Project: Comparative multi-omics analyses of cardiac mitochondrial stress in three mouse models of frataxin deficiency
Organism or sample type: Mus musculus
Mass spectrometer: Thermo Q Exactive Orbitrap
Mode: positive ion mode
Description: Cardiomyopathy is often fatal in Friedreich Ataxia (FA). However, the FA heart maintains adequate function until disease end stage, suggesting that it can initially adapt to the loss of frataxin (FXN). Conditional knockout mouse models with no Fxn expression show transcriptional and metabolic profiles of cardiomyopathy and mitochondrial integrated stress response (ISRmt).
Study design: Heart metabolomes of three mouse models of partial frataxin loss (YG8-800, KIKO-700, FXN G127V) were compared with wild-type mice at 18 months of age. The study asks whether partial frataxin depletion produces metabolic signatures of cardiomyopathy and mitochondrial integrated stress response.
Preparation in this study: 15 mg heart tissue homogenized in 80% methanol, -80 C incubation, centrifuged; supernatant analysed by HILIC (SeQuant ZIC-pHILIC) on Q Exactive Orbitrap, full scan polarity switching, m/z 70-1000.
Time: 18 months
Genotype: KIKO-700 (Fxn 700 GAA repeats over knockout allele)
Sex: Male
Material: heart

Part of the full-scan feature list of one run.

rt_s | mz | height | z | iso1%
635 | 126.006 | 4.4e5 | - | -
636 | 130.050 | 1.1e8 | 1 | 0
636 | 131.053 | 5.7e6 | 1 | 10
636 | 148.074 | 2.7e6 | - | -
636 | 772.150 | 1.4e6 | 1 | 26
636 | 81.045 | 1.3e6 | - | -
637 | 136.062 | 1.9e6 | - | -
637 | 132.102 | 6.0e5 | - | -
637 | 391.284 | 4.4e5 | - | -
637 | 114.068 | 4.4e5 | - | -
637 | 129.066 | 3.9e5 | 1 | 11
638 | 384.089 | 6.7e5 | 1 | 14
640 | 123.055 | 2.5e6 | - | -
640 | 114.091 | 1.0e6 | - | -
641 | 104.071 | 3.1e6 | - | -
641 | 84.044 | 2.8e6 | - | -
641 | 171.149 | 1.7e6 | - | -
642 | 90.055 | 1.7e6 | - | -
642 | 293.146 | 1.2e6 | 1 | 8
643 | 133.061 | 1.4e6 | - | -
643 | 76.039 | 4.3e5 | - | -
646 | 81.045 | 9.5e5 | - | -
646 | 95.060 | 4.2e5 | - | -
647 | 169.058 | 5.6e5 | - | -
647 | 198.124 | 5.2e5 | - | -
648 | 133.061 | 6.5e6 | - | -
648 | 76.039 | 4.9e6 | - | -
648 | 118.086 | 2.1e6 | - | -
648 | 220.118 | 1.2e6 | 1 | 10
648 | 309.129 | 1.0e6 | 1 | 14
648 | 168.044 | 7.6e5 | - | -
648 | 789.132 | 5.6e5 | 1 | 26
651 | 333.064 | 4.2e5 | - | -
652 | 664.117 | 1.4e7 | 1 | 24
652 | 76.039 | 9.7e6 | - | -
652 | 156.077 | 5.6e6 | - | -
652 | 194.085 | 7.1e5 | 1 | 11
652 | 73.789 | 6.2e5 | - | -
653 | 212.095 | 1.4e7 | 1 | 7
654 | 76.039 | 1.0e7 | 1 | 2
654 | 123.055 | 6.5e6 | 1 | 6
654 | 118.061 | 3.1e6 | 1 | 3
654 | 332.562 | 1.7e6 | 1 | 7
655 | 227.114 | 6.6e6 | 1 | 9
655 | 686.099 | 7.0e5 | 1 | 23
657 | 122.081 | 8.6e6 | - | -
657 | 117.066 | 1.3e6 | 1 | 4
657 | 320.091 | 5.1e5 | 1 | 12
658 | 132.077 | 1.0e7 | - | -
659 | 216.063 | 2.4e6 | 1 | 5
659 | 118.086 | 2.0e6 | - | -
660 | 261.145 | 1.5e7 | 1 | 12
660 | 399.145 | 3.5e6 | 1 | 16
660 | 426.048 | 6.7e5 | - | -
660 | 198.085 | 4.1e5 | - | -
662 | 106.050 | 2.2e6 | 1 | 4
663 | 83.060 | 4.8e6 | - | -
663 | 559.159 | 1.6e6 | 1 | 20
663 | 370.052 | 1.1e6 | - | -
664 | 177.101 | 3.7e5 | 1 | 6
665 | 176.103 | 3.3e7 | 1 | 7
665 | 159.077 | 9.6e6 | 1 | 6
665 | 200.103 | 3.9e5 | 1 | 14
666 | 81.045 | 1.2e6 | - | -
666 | 260.135 | 6.2e5 | - | -
666 | 113.071 | 5.9e5 | 1 | 9
668 | 666.133 | 5.1e6 | 1 | 24
669 | 348.071 | 9.6e7 | 1 | 11
669 | 695.134 | 4.2e6 | 1 | 24
672 | 184.073 | 8.9e7 | 1 | 5
672 | 136.062 | 4.2e6 | 1 | 7
674 | 531.137 | 3.1e6 | 1 | 16
675 | 262.051 | 1.1e6 | 1 | 6
675 | 367.140 | 8.1e5 | 1 | 12
677 | 136.097 | 7.5e5 | - | -
679 | 655.155 | 9.7e5 | 1 | 22
679 | 491.157 | 5.9e5 | 1 | 21
680 | 308.091 | 5.1e7 | 1 | 11
680 | 245.113 | 1.8e6 | 1 | 11
682 | 615.175 | 1.0e6 | 1 | 27
682 | 326.108 | 5.4e5 | 1 | 13
682 | 179.049 | 4.7e5 | - | -
685 | 118.086 | 2.0e6 | - | -
686 | 90.055 | 7.4e5 | - | -
688 | 330.073 | 6.2e6 | 1 | 11
688 | 156.077 | 2.0e6 | 1 | 8
688 | 346.047 | 5.0e5 | 1 | 12
691 | 213.099 | 4.6e5 | 1 | 14
692 | 130.050 | 2.3e7 | 1 | 5
692 | 149.064 | 1.0e7 | 1 | 2
692 | 171.077 | 2.6e6 | 1 | 8
692 | 102.055 | 2.5e6 | 1 | 5
693 | 148.061 | 1.8e8 | 1 | 0
693 | 295.114 | 7.8e5 | 1 | 11
693 | 333.061 | 6.0e5 | 1 | 9
693 | 165.051 | 5.9e5 | - | -
693 | 317.083 | 5.4e5 | 1 | 21
694 | 212.095 | 6.8e6 | - | -
694 | 84.044 | 1.7e6 | 1 | 5
694 | 171.113 | 7.3e5 | 1 | 9
694 | 194.085 | 5.2e5 | 1 | 11
696 | 288.075 | 9.7e5 | 1 | 9
696 | 192.024 | 7.6e5 | - | -
696 | 435.128 | 4.2e5 | 1 | 17
696 | 310.057 | 3.7e5 | - | -
697 | 768.123 | 7.8e5 | 1 | 25
699 | 511.097 | 6.2e5 | 1 | 19
701 | 231.098 | 1.8e6 | 1 | 9
701 | 162.076 | 6.4e5 | 1 | 8
702 | 489.115 | 3.3e6 | 1 | 16
703 | 134.045 | 1.2e7 | - | -
703 | 116.034 | 6.9e5 | 1 | 5
706 | 147.077 | 3.4e6 | - | -
706 | 81.045 | 8.8e5 | - | -
706 | 88.039 | 8.8e5 | 1 | 4
707 | 90.055 | 6.7e5 | 1 | 4
707 | 135.048 | 5.7e5 | - | -
708 | 305.029 | 4.4e5 | 1 | 9
709 | 206.152 | 1.3e6 | 2 | 25
709 | 178.009 | 8.4e5 | 1 | 5
712 | 249.064 | 6.3e5 | 1 | 9
712 | 234.077 | 5.7e5 | 1 | 9
712 | 137.071 | 5.5e5 | - | -
716 | 233.150 | 1.5e6 | 1 | 11
717 | 132.077 | 4.6e6 | - | -
717 | 118.086 | 2.2e6 | 1 | 6
718 | 83.060 | 2.7e6 | - | -
718 | 148.061 | 2.4e6 | - | -
720 | 384.115 | 3.1e6 | 1 | 16
720 | 310.113 | 8.7e5 | 1 | 11
721 | 83.060 | 2.6e6 | - | -
724 | 98.984 | 1.1e6 | - | -
724 | 190.048 | 9.3e5 | 1 | 3
724 | 242.079 | 5.1e5 | 1 | 8
725 | 173.021 | 1.2e7 | 1 | 3
725 | 142.027 | 5.1e6 | 1 | 2
725 | 345.035 | 2.4e6 | 1 | 7
725 | 195.003 | 2.1e6 | 1 | 3
725 | 140.011 | 2.0e6 | 1 | 3
725 | 314.040 | 1.1e6 | 1 | 6
725 | 367.017 | 6.0e5 | 1 | 7
729 | 560.080 | 1.1e6 | 1 | 18
734 | 353.062 | 3.9e5 | 1 | 7
736 | 212.043 | 1.5e7 | 1 | 5
738 | 423.079 | 7.9e5 | 1 | 8
738 | 234.025 | 5.3e5 | 1 | 4
740 | 257.090 | 1.1e6 | 1 | 8
740 | 181.029 | 8.6e5 | - | -
741 | 428.037 | 2.7e6 | 1 | 11
744 | 241.049 | 1.0e6 | 1 | 7
745 | 608.090 | 6.5e5 | 1 | 22
749 | 447.068 | 1.0e6 | 1 | 12
752 | 371.037 | 8.2e5 | 1 | 10
752 | 242.642 | 4.7e5 | 2 | 24
753 | 349.055 | 7.4e6 | 1 | 10
753 | 137.046 | 3.0e6 | 1 | 6
753 | 83.060 | 2.7e6 | - | -
753 | 204.087 | 2.5e6 | 1 | 7
753 | 186.076 | 7.5e5 | 1 | 8
753 | 138.055 | 5.3e5 | 1 | 7
754 | 324.059 | 5.2e5 | 1 | 9
755 | 300.084 | 4.2e5 | 1 | 12
757 | 205.119 | 1.5e6 | 1 | 9
759 | 416.861 | 5.8e5 | 1 | 4
760 | 438.843 | 4.2e5 | 1 | 6
766 | 136.062 | 2.4e6 | - | -
766 | 147.077 | 1.2e6 | - | -
769 | 83.060 | 1.8e6 | - | -
769 | 291.130 | 3.8e5 | 1 | 11
772 | 175.144 | 4.6e5 | 1 | 7
773 | 132.077 | 3.4e6 | - | -
776 | 123.055 | 2.9e6 | - | -
783 | 136.062 | 2.3e6 | - | -
783 | 142.948 | 4.0e5 | - | -
785 | 132.077 | 3.4e6 | - | -
789 | 123.055 | 2.8e6 | - | -
789 | 136.062 | 2.2e6 | - | -
790 | 122.081 | 4.2e6 | - | -
793 | 203.151 | 1.9e6 | 1 | 8
798 | 136.062 | 2.2e6 | - | -
800 | 132.077 | 3.4e6 | - | -
800 | 364.065 | 3.1e6 | 1 | 10
800 | 386.047 | 5.9e5 | 1 | 11
801 | 122.081 | 4.2e6 | - | -
801 | 118.086 | 2.3e6 | - | -
802 | 83.060 | 1.8e6 | - | -
802 | 584.089 | 4.8e5 | 1 | 20
807 | 278.064 | 4.0e5 | 1 | 7
810 | 261.037 | 5.2e5 | 1 | 7
815 | 132.077 | 6.4e6 | - | -
815 | 162.113 | 1.1e6 | - | -
815 | 130.159 | 7.9e5 | - | -
815 | 204.123 | 6.1e5 | - | -
818 | 123.055 | 3.2e6 | - | -
818 | 136.062 | 2.2e6 | - | -
819 | 268.104 | 7.6e5 | - | -
821 | 179.129 | 1.2e6 | 2 | 18
826 | 83.060 | 2.2e6 | - | -
826 | 112.087 | 5.0e5 | 1 | 7
827 | 357.250 | 2.8e6 | 1 | 18
830 | 189.160 | 8.1e6 | 1 | 10
830 | 613.159 | 5.9e6 | 1 | 25
830 | 635.142 | 8.8e5 | 1 | 27
835 | 83.060 | 2.1e6 | - | -
836 | 118.086 | 2.1e6 | - | -
838 | 114.066 | 4.6e6 | - | -
838 | 181.028 | 7.8e5 | - | -
851 | 132.077 | 2.7e6 | - | -
851 | 118.086 | 2.2e6 | - | -
851 | 136.062 | 2.0e6 | - | -
851 | 667.084 | 1.1e6 | 1 | 21
853 | 122.081 | 3.5e6 | - | -
855 | 191.139 | 1.4e6 | 1 | 9
855 | 171.149 | 1.2e6 | - | -
857 | 136.062 | 2.0e6 | - | -
859 | 291.082 | 4.8e5 | 1 | 10
877 | 338.031 | 2.1e6 | 1 | 8
877 | 360.013 | 5.1e5 | 1 | 8
881 | 123.055 | 2.9e6 | - | -
881 | 136.062 | 1.8e6 | - | -
883 | 132.077 | 2.1e6 | - | -
886 | 123.055 | 2.8e6 | - | -
888 | 161.129 | 9.2e5 | 1 | 8
901 | 181.029 | 1.0e6 | 1 | 7
901 | 165.051 | 6.1e5 | - | -
905 | 246.181 | 4.4e6 | 1 | 12
912 | 136.062 | 1.8e6 | - | -
917 | 122.081 | 3.1e6 | - | -
919 | 464.082 | 1.0e6 | 1 | 14
935 | 123.055 | 2.8e6 | - | -
938 | 136.062 | 1.7e6 | - | -
947 | 148.116 | 6.2e5 | 1 | 7
949 | 147.113 | 9.3e6 | 1 | 0
949 | 130.086 | 1.9e6 | 1 | 6
962 | 123.055 | 2.6e6 | - | -
962 | 136.062 | 1.8e6 | - | -
962 | 181.029 | 9.7e5 | - | -
965 | 175.119 | 6.5e6 | - | -
967 | 171.149 | 1.2e6 | - | -
972 | 123.055 | 2.7e6 | - | -
977 | 175.119 | 1.4e7 | 1 | 7
980 | 197.101 | 5.9e5 | 1 | 7
983 | 123.055 | 2.6e6 | - | -
984 | 136.062 | 1.6e6 | - | -
987 | 118.086 | 2.0e6 | - | -
994 | 136.062 | 1.6e6 | - | -
995 | 83.060 | 1.6e6 | - | -
998 | 123.055 | 2.7e6 | - | -
998 | 122.081 | 2.3e6 | - | -
999 | 181.029 | 9.8e5 | - | -
1019 | 123.055 | 2.7e6 | - | -
1019 | 175.119 | 4.9e5 | - | -
1033 | 114.091 | 8.8e5 | - | -
1036 | 136.062 | 1.5e6 | - | -
1037 | 123.055 | 2.7e6 | - | -
1041 | 136.062 | 1.6e6 | - | -
1041 | 102.128 | 4.1e5 | - | -
1047 | 128.954 | 6.1e5 | - | -
1048 | 142.948 | 3.8e5 | - | -
1049 | 118.086 | 1.9e6 | - | -
1049 | 88.112 | 4.3e5 | - | -
1049 | 113.107 | 3.8e5 | - | -
1049 | 186.034 | 3.7e5 | - | -
